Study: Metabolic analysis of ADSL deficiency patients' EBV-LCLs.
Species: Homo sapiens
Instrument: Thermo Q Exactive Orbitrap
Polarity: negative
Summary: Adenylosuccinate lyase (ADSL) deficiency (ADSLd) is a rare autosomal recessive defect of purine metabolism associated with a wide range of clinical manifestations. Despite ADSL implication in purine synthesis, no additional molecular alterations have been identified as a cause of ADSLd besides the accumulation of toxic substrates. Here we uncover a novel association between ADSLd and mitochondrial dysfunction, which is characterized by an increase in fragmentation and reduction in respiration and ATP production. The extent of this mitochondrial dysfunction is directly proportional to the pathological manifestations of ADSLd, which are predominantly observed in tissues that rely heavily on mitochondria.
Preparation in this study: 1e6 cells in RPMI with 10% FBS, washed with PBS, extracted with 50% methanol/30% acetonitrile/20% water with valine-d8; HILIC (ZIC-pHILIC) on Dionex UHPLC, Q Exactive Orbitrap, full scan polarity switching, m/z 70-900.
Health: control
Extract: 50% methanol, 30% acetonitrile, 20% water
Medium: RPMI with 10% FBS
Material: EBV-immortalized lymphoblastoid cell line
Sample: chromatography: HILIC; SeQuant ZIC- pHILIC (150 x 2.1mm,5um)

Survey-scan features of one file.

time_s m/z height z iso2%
97 257.140 1.5e5 - -
97 239.093 1.4e5 - -
97 175.098 1.3e5 - -
97 223.109 1.2e5 - -
97 181.087 1.2e5 - -
97 167.071 1.0e5 - -
97 125.061 8.6e4 - -
97 213.113 8.2e4 - -
98 201.077 6.4e5 - -
98 236.093 5.9e5 - -
98 215.093 5.8e5 - -
98 186.114 5.6e5 - -
98 245.103 5.0e5 - -
98 185.082 4.1e5 - -
98 199.061 3.4e5 - -
98 213.077 3.3e5 - -
98 243.087 3.2e5 - -
98 233.103 2.8e5 - -
98 227.093 2.8e5 - -
98 227.129 2.7e5 - -
98 182.046 2.6e5 - -
98 259.119 2.4e5 - -
98 199.098 2.4e5 - -
98 241.119 2.3e5 - -
98 287.114 2.3e5 - -
98 243.124 2.2e5 - -
98 257.103 2.1e5 - -
98 271.119 2.1e5 - -
98 226.109 2.1e5 - -
98 203.093 2.0e5 - -
98 259.082 1.9e5 - -
98 217.108 1.9e5 - -
98 273.098 1.9e5 - -
98 285.135 1.8e5 - -
98 241.145 1.8e5 - -
98 255.088 1.8e5 - -
98 296.114 1.8e5 - -
98 229.108 1.7e5 - -
98 187.098 1.7e5 - -
98 301.130 1.7e5 - -
